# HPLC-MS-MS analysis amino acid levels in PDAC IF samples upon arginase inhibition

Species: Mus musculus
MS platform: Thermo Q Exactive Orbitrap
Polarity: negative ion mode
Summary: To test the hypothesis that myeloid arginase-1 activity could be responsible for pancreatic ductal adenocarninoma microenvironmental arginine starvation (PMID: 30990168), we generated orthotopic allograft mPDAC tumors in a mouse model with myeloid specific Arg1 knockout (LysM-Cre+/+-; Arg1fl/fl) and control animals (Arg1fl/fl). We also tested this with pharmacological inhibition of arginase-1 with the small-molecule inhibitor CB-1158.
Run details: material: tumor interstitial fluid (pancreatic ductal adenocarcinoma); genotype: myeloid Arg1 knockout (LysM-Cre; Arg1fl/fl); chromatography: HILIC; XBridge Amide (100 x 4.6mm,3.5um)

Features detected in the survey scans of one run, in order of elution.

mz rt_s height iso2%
254.968 501 4.9e4 -
325.114 501 4.6e4 -
297.083 503 7.7e5 -
308.099 503 7.1e5 -
363.080 503 9.7e4 -
194.764 503 7.3e4 -
382.103 503 5.7e4 -
126.031 503 4.0e4 -
217.012 503 3.8e4 -
127.001 504 6.4e5 -
116.985 504 4.2e5 -
375.115 504 4.1e5 -
117.033 504 2.3e5 -
117.056 504 2.3e5 -
117.285 504 1.3e5 -
136.991 504 8.7e4 -
214.996 504 7.9e4 -
159.077 504 7.1e4 -
73.013 504 3.5e4 -
199.022 505 2.4e5 -
116.886 505 2.3e5 -
117.003 505 2.1e5 -
117.011 505 1.6e5 -
435.136 505 1.1e5 -
149.994 505 1.0e5 -
195.337 505 9.4e4 -
100.012 505 8.6e4 -
117.611 505 7.0e4 -
140.986 505 6.5e4 -
159.103 505 6.1e4 -
293.028 505 6.0e4 -
227.202 505 5.1e4 -
108.902 505 4.3e4 -
335.060 505 3.9e4 -
139.051 505 3.6e4 -
195.044 507 3.6e5 -
117.283 507 2.1e5 -
89.200 507 2.1e5 -
387.078 507 1.7e5 -
221.067 507 1.6e5 -
288.076 507 1.6e5 -
257.043 507 1.4e5 -
116.757 507 1.2e5 -
391.110 507 1.0e5 -
231.062 507 8.9e4 -
238.093 507 8.2e4 -
194.975 507 8.1e4 -
257.028 507 7.3e4 -
127.897 507 6.2e4 -
143.054 507 4.3e4 -
199.001 507 4.3e4 -
205.990 507 3.6e4 -
193.788 507 2.9e4 -
177.041 508 2.8e5 -
268.103 508 1.8e5 -
89.054 508 1.5e5 -
195.126 508 1.3e5 -
132.868 508 9.3e4 -
143.021 508 6.7e4 -
429.126 508 6.2e4 -
200.020 508 5.5e4 -
64.970 508 4.5e4 -
134.866 508 4.2e4 -
273.001 508 4.1e4 -
173.093 510 4.1e5 -
309.046 510 4.1e5 -
291.036 510 1.4e5 -
63.962 510 1.4e5 -
125.900 510 1.2e5 -
110.008 510 8.7e4 -
248.973 510 7.2e4 -
357.104 510 5.9e4 -
156.030 510 5.7e4 -
146.082 511 7.5e5 -
170.043 511 4.8e5 -
310.126 511 1.9e5 -
188.021 511 9.9e4 -
250.129 511 6.3e4 -
144.046 511 5.5e4 -
190.017 511 5.2e4 -
288.120 511 4.8e4 -
166.984 511 4.7e4 -
145.087 511 3.3e4 -
212.065 513 4.8e5 -
228.039 513 4.1e5 -
186.017 513 3.5e5 -
291.167 513 3.0e5 -
166.015 513 2.5e5 -
166.039 513 2.4e5 -
365.136 513 1.9e5 -
196.075 513 1.8e5 -
122.025 513 1.7e5 -
283.114 513 1.6e5 -
89.037 513 1.6e5 -
299.088 513 1.6e5 -
112.040 513 1.3e5 -
253.050 513 1.2e5 -
206.103 513 1.1e5 -
203.995 513 1.1e5 -
184.028 513 8.0e4 -
